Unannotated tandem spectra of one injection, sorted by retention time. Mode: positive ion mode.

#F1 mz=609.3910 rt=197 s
#Peak m/z;Relative
607.299;0.55
575.296;0.51
567.829;0.49
557.216;0.55
551.146;0.34
548.242;0.45
547.127;0.47
546.570;0.57
521.868;0.85
512.819;0.47
510.962;0.68
504.995;0.57
498.881;0.60
491.179;0.77
489.149;1.00
466.790;0.85
462.865;0.64
448.795;0.57
443.158;0.68
415.060;0.53
414.284;0.53
408.985;0.57
408.756;0.43
404.934;0.53
392.936;0.40
361.030;0.68
344.107;0.53
336.838;0.53
293.130;0.45
209.105;0.49
168.921;0.49

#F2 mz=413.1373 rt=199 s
#Peak m/z;Relative
407.053;0.04
389.041;0.04
368.910;0.06
352.168;0.07
349.165;0.06
334.202;0.07
328.966;0.04
327.938;0.04
313.048;0.04
293.184;0.10
283.115;0.04
272.216;0.05
268.071;0.11
231.060;0.04
198.136;0.06
174.136;0.06
160.951;0.09
142.939;1.00
133.100;0.04

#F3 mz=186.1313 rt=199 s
#Peak m/z;Relative
186.133;0.23
181.125;0.24
165.116;0.07
164.121;0.07
163.116;1.00
163.088;0.06
146.104;0.06
145.105;0.22
144.993;0.04
127.093;0.26
107.055;0.10
93.035;0.06

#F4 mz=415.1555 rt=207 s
#Peak m/z;Relative
415.154;0.18
400.251;0.08
372.918;0.08
371.013;0.10
339.264;0.10
332.839;0.09
332.229;0.12
325.881;0.08
312.276;0.08
288.122;0.08
256.902;0.08
244.192;0.05
228.917;0.06
188.920;0.11
159.118;0.10
142.938;1.00
142.915;0.08
131.007;0.07

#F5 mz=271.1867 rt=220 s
#Peak m/z;Relative
252.196;0.74
225.182;0.38
211.086;0.34
204.765;0.66
201.061;0.64
149.137;0.50
139.073;0.70
115.059;1.00

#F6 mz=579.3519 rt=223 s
#Peak m/z;Relative
577.845;0.08
577.378;0.09
576.062;0.06
566.243;0.07
565.220;0.07
548.308;0.10
543.312;0.06
540.294;0.08
520.042;0.06
519.022;0.07
516.025;0.09
503.946;0.07
498.315;0.06
497.002;0.07
488.264;0.08
485.232;0.07
448.194;0.09
437.208;0.18
426.173;0.06
381.833;0.10
375.172;0.06
363.286;0.09
357.990;0.08
347.105;0.13
316.855;0.12
299.145;0.12
298.121;0.16
297.124;1.00
285.115;0.06
278.132;0.06
272.111;0.06
266.014;0.09
206.928;0.12
201.101;0.06
133.085;0.09
89.062;0.09

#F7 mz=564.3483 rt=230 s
#Peak m/z;Relative
564.352;1.00
562.388;0.08
561.169;0.08
561.004;0.10
542.960;0.06
537.315;0.09
528.803;0.11
517.066;0.09
511.568;0.10
508.071;0.10
505.005;0.09
503.256;0.06
502.597;0.06
501.956;0.07
499.066;0.11
498.112;0.10
498.066;0.11
492.380;0.10
489.246;0.07
463.904;0.07
462.557;0.14
446.992;0.12
441.075;0.09
420.210;0.11
350.900;0.09
309.142;0.09
250.920;0.05
225.026;0.12
205.143;0.23
188.030;0.10
173.100;0.16
161.118;0.11
147.100;0.07
133.085;0.16
103.080;0.14
82.947;0.11

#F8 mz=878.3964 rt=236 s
#Peak m/z;Relative
875.603;0.08
833.072;0.06
795.451;0.05
788.487;0.03
778.817;0.05
776.071;0.03
775.015;0.04
765.982;0.03
722.953;0.03
714.758;0.03
692.995;0.04
686.566;0.04
682.609;0.04
605.773;0.04
595.251;0.03
594.269;0.14
593.263;0.35
571.020;0.03
528.948;0.04
518.205;0.03
494.935;0.03
353.220;0.03
349.196;0.03
342.087;0.03
327.142;0.05
326.135;0.16
311.245;0.03
310.139;0.04
309.126;0.21
308.208;0.03
308.125;1.00
262.887;0.04
256.115;0.03
196.962;0.03
189.961;0.03
135.005;0.03

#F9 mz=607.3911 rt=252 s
#Peak m/z;Relative
607.387;1.00
604.881;0.14
575.233;0.08
574.217;0.12
563.208;0.09
547.167;0.08
546.250;0.11
545.062;0.13
540.068;0.06
516.943;0.12
513.125;0.07
488.760;0.11
470.891;0.07
433.981;0.11
398.226;0.10
374.829;0.07
348.935;0.08
291.181;0.10
263.184;0.15
207.067;0.07
191.134;0.22
147.101;0.11
89.062;0.11

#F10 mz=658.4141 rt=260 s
#Peak m/z;Relative
658.414;1.00
656.438;0.13
655.359;0.08
629.087;0.06
621.374;0.12
621.320;0.09
613.187;0.10
592.663;0.09
584.129;0.07
581.003;0.07
503.146;0.06
500.671;0.17
499.214;0.07
458.869;0.07
448.811;0.11
419.208;0.12
373.202;0.07
359.123;0.10
357.201;0.10
318.883;0.11
297.273;0.06
269.970;0.10
247.139;0.10
233.046;0.10
223.126;0.12
127.040;0.12
87.042;0.10
80.948;0.09

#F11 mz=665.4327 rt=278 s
#Peak m/z;Relative
665.425;1.00
663.462;0.09
662.487;0.06
662.420;0.10
662.346;0.11
661.950;0.14
639.261;0.07
629.529;0.10
614.610;0.09
606.849;0.09
604.382;0.06
586.709;0.09
563.302;0.06
558.883;0.15
558.016;0.06
545.289;0.07
532.054;0.07
511.184;0.12
464.235;0.09
420.798;0.06
414.115;0.08
371.182;0.08
371.024;0.09
342.859;0.12
319.221;0.10
312.149;0.07
302.866;0.07
296.696;0.09
280.924;0.07
236.925;0.16
211.034;0.10
159.136;0.21
133.087;0.10
131.071;0.15
103.078;0.12
102.063;0.11

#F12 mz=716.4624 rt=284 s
#Peak m/z;Relative
716.463;1.00
714.008;0.13
679.333;0.06
677.425;0.09
676.947;0.08
665.415;0.06
658.240;0.07
657.233;0.07
608.659;0.10
590.713;0.09
580.123;0.06
576.224;0.08
564.104;0.10
562.852;0.06
540.159;0.06
491.813;0.09
478.718;0.10
440.991;0.07
416.194;0.06
415.274;0.06
383.247;0.07
345.986;0.13
301.148;0.13
285.169;0.07
279.972;0.06
233.184;0.11
230.152;0.14
228.141;0.12
147.105;0.07
101.097;0.12

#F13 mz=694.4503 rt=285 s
#Peak m/z;Relative
694.442;1.00
692.449;0.12
691.969;0.07
690.967;0.08
650.164;0.10
634.993;0.10
601.902;0.07
586.810;0.10
580.444;0.07
573.037;0.10
570.105;0.06
564.445;0.06
562.099;0.07
541.110;0.08
522.242;0.05
517.283;0.11
511.329;0.07
493.227;0.08
473.251;0.10
471.708;0.13
469.198;0.06
464.143;0.10
431.112;0.09
422.196;0.10
368.890;0.09
363.810;0.11
347.220;0.09
335.055;0.12
333.914;0.08
299.137;0.14
297.232;0.06
264.915;0.08
254.994;0.06
182.044;0.09
165.083;0.13
135.009;0.16

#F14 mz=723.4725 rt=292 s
#Peak m/z;Relative
723.471;1.00
721.477;0.13
720.088;0.11
693.262;0.12
682.564;0.10
677.399;0.16
665.999;0.16
664.997;0.26
658.163;0.12
635.258;0.18
615.453;0.16
613.117;0.19
603.268;0.11
507.129;0.18
484.268;0.20
467.283;0.22
461.880;0.13
438.225;0.17
427.250;0.16
424.023;0.11
421.220;0.19
409.361;0.23
400.826;0.11
396.241;0.21
356.128;0.25
344.834;0.20
333.054;0.13
317.199;0.15
314.932;0.17
280.233;0.18
237.166;0.21
224.975;0.10
131.109;0.18

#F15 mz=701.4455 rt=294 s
#Peak m/z;Relative
701.453;1.00
699.476;0.20
699.318;0.07
698.969;0.06
698.750;0.11
648.914;0.08
645.033;0.10
644.384;0.06
644.003;0.22
639.493;0.07
638.329;0.08
621.782;0.07
621.272;0.06
609.096;0.07
597.139;0.12
582.476;0.06
529.287;0.06
517.355;0.13
512.789;0.11
469.333;0.07
438.309;0.10
401.218;0.07
399.242;0.07
390.272;0.10
389.164;0.09
346.362;0.08
346.014;0.08
343.234;0.12
339.248;0.09
311.254;0.10
249.172;0.07
208.133;0.11
203.158;0.09
177.035;0.09
170.967;0.09
133.088;0.15

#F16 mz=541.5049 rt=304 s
#Peak m/z;Relative
541.501;1.00
539.307;0.07
523.808;0.07
523.423;0.08
521.423;0.12
521.380;0.07
521.338;0.05
511.791;0.05
507.310;0.06
506.998;0.06
505.322;0.06
502.985;0.07
497.315;0.08
496.227;0.06
494.974;0.06
485.380;0.07
483.133;0.07
465.240;0.08
436.702;0.05
428.093;0.06
424.218;0.07
394.225;0.06
393.306;0.09
390.338;0.06
355.195;0.08
348.256;0.07
312.301;0.06
311.295;0.07
298.819;0.06
295.120;0.07
294.125;0.07
251.036;0.08
185.006;0.10
175.148;0.08
154.057;0.09
133.077;0.08

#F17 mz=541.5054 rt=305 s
#Peak m/z;Relative
541.501;1.00
539.377;0.08
523.486;0.07
523.349;0.13
521.775;0.11
521.299;0.08
519.323;0.09
507.296;0.07
505.279;0.09
486.105;0.09
485.410;0.11
470.403;0.09
465.026;0.06
459.264;0.13
426.177;0.12
408.237;0.09
407.312;0.16
403.356;0.08
399.322;0.06
390.338;0.07
384.875;0.06
380.744;0.08
377.289;0.08
375.187;0.08
359.294;0.09
344.847;0.08
340.268;0.09
289.228;0.08
272.973;0.07
266.227;0.06
231.064;0.11
207.170;0.06
175.114;0.09
175.026;0.09
135.042;0.10
131.052;0.08

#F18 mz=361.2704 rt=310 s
#Peak m/z;Relative
361.266;1.00
239.205;0.06
226.960;0.17
193.033;0.09
184.890;0.07
177.162;0.05
140.958;0.05
105.048;0.12
82.946;0.10

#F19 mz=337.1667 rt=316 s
#Peak m/z;Relative
337.167;1.00
335.326;0.09
335.160;0.32
317.062;0.08
296.131;0.10
294.083;0.10
278.073;0.10
253.069;0.09
251.069;0.15
243.056;0.09
241.056;0.17
239.052;0.11
237.024;0.12
235.061;0.09
225.044;0.25
224.022;0.12
223.103;0.09
217.040;0.08
211.020;0.08
209.078;0.13
205.051;0.08
203.025;0.09
198.990;0.08
189.007;0.09
185.988;0.10
185.002;0.10
183.026;0.12
174.991;0.24
171.033;0.17
158.999;0.10
153.028;0.09
140.986;0.12
135.002;0.15
132.957;0.11
129.978;0.09
97.103;0.08

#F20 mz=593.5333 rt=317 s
#Peak m/z;Relative
593.536;1.00
591.435;0.08
590.568;0.09
576.527;0.08
575.520;0.17
559.244;0.11
558.315;0.07
557.450;0.15
555.629;0.07
555.373;0.06
541.415;0.08
533.301;0.07
529.293;0.08
459.362;0.06
436.411;0.09
435.366;0.09
424.337;0.08
417.379;0.07
416.326;0.07
413.169;0.06
411.353;0.07
358.243;0.07
321.243;0.07
299.137;0.08
280.237;0.07
274.234;0.08
267.118;0.08
258.822;0.06
247.156;0.08
233.079;0.07
213.061;0.11
179.181;0.07
163.154;0.09
151.115;0.08
129.072;0.07
103.075;0.16

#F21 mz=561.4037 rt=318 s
#Peak m/z;Relative
561.408;1.00
559.528;0.09
559.396;0.37
559.343;0.30
558.384;0.20
543.482;0.08
529.405;0.14
529.338;0.08
527.249;0.09
525.109;0.08
500.204;0.06
499.386;0.09
498.305;0.08
454.710;0.12
442.194;0.08
442.082;0.10
437.332;0.07
393.318;0.07
383.132;0.08
375.320;0.08
327.337;0.20
321.151;0.07
311.320;0.08
310.311;0.07
309.333;0.10
299.302;0.07
291.067;0.08
282.275;0.13
252.986;0.09
247.176;0.07
243.200;0.08
233.195;0.07
226.183;0.06
191.134;0.12
165.098;0.08
117.092;0.09

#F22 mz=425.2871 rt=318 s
#Peak m/z;Relative
425.293;1.00
423.280;0.05
371.228;0.06
365.130;0.07
269.175;0.04
230.887;0.05
153.162;0.06
138.893;0.05

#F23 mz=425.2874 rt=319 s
#Peak m/z;Relative
425.285;1.00
423.203;0.06
405.336;0.35
388.250;0.09
387.153;0.05
383.206;0.06
377.335;0.07
370.320;0.08
367.962;0.11
367.198;0.05
366.003;0.13
364.231;0.11
342.697;0.06
323.108;0.07
315.130;0.14
275.200;0.11
224.211;0.12
207.165;0.10
173.131;0.07
169.044;0.07
85.104;0.27

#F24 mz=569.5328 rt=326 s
#Peak m/z;Relative
569.534;1.00
568.021;0.02
567.455;0.01
567.393;0.05
566.575;0.03
566.376;0.03
553.518;0.02
551.536;0.04
551.484;0.02
549.404;0.01
536.339;0.03
535.328;0.03
528.326;0.02
527.440;0.01
519.291;0.02
513.356;0.01
507.302;0.02
471.428;0.01
435.486;0.02
401.144;0.01
387.329;0.01
331.291;0.01
327.333;0.03
313.299;0.02
310.331;0.02
310.304;0.02
309.323;0.03
293.140;0.02
283.281;0.02
283.112;0.02
261.212;0.01
221.188;0.01
150.132;0.01
138.062;0.01
129.067;0.02
95.088;0.02

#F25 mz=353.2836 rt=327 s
#Peak m/z;Relative
349.191;0.19
335.327;0.11
333.287;0.11
331.303;1.00
331.163;0.15
314.186;0.16
313.294;0.62
313.163;0.20
296.189;0.11
295.295;0.18
284.123;0.12
269.078;0.14
267.001;0.11
265.139;0.12
251.276;0.17
229.074;0.14
215.180;0.14
189.008;0.12
179.102;0.11
167.994;0.11
158.994;0.11
155.034;0.13
149.101;0.14
147.079;0.17
139.151;0.11
131.088;0.37
129.072;0.18
121.068;0.13
117.075;0.32
113.078;0.57
99.061;0.23
97.039;0.13
95.018;0.11
93.037;0.30
78.986;0.13
75.026;0.15

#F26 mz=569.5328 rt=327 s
#Peak m/z;Relative
569.535;1.00
567.569;0.03
567.385;0.03
566.576;0.07
552.523;0.04
551.518;0.03
536.337;0.02
535.344;0.04
534.339;0.03
533.537;0.02
531.442;0.02
531.268;0.03
517.473;0.02
485.153;0.02
462.129;0.02
442.394;0.02
442.297;0.03
331.311;0.03
311.311;0.05
310.308;0.05
307.232;0.02
300.309;0.03
299.313;0.04
290.319;0.03
287.126;0.03
283.286;0.06
282.282;0.06
239.235;0.02
239.077;0.02
237.113;0.03
225.106;0.02
213.165;0.03
195.133;0.02
173.128;0.02
164.161;0.03
117.034;0.02

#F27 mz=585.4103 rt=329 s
#Peak m/z;Relative
585.416;1.00
583.402;0.29
583.267;0.21
582.598;0.19
566.216;0.16
559.703;0.24
550.483;0.17
513.345;0.18
507.436;0.16
505.290;0.24
495.375;0.20
489.439;0.16
477.422;0.15
425.305;0.21
393.227;0.18
387.316;0.16
380.200;0.16
362.239;0.35
361.232;0.99
354.989;0.20
337.232;0.16
332.178;0.16
323.185;0.21
304.691;0.16
301.225;0.17
300.123;0.23
299.132;0.17
269.153;0.28
228.110;0.16
215.143;0.18
208.138;0.15
207.097;0.15
182.988;0.21
147.008;0.19
137.998;0.15
107.966;0.16

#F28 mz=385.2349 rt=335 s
#Peak m/z;Relative
385.238;1.00
383.306;0.13
383.221;0.06
364.292;0.09
342.766;0.08
339.321;0.11
338.347;0.14
335.807;0.06
321.315;0.09
268.259;0.09
241.021;0.10
163.151;0.07

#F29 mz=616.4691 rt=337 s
#Peak m/z;Relative
614.436;0.42
613.462;0.78
580.003;0.32
579.341;0.28
575.323;0.28
558.030;0.30
477.997;0.42
473.355;0.36
449.363;0.48
425.323;0.25
413.975;0.27
373.225;0.31
372.076;0.29
369.973;0.26
362.982;0.31
361.236;0.37
338.236;0.33
337.234;1.00
324.151;0.40
299.258;0.45
291.939;0.29
287.946;0.30
285.140;0.28
281.243;0.44
258.241;0.28
253.246;0.25
203.144;0.25
197.074;0.26
192.977;0.35
189.163;0.28
174.132;0.30
161.113;0.29
138.904;0.27
138.135;0.27
117.071;0.26
95.087;0.28

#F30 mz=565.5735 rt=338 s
#Peak m/z;Relative
565.565;0.92
563.428;0.82
563.362;0.15
549.452;0.13
543.317;0.13
532.363;0.10
529.377;0.17
524.911;0.11
521.318;0.11
497.552;0.10
442.166;0.12
435.336;0.10
398.773;0.12
395.330;0.10
393.922;0.10
371.869;0.10
355.203;0.10
339.250;0.53
327.337;0.64
310.309;0.64
309.324;0.32
300.312;0.15
300.124;0.10
299.304;0.69
291.212;0.12
284.815;0.18
283.286;0.12
282.281;1.00
281.295;0.24
281.161;0.12
242.829;0.12
208.890;0.14
193.118;0.10
187.003;0.15
185.873;0.10
135.114;0.10

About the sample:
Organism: Homo sapiens
Instrument: maXis
Project: DrugMetabolism
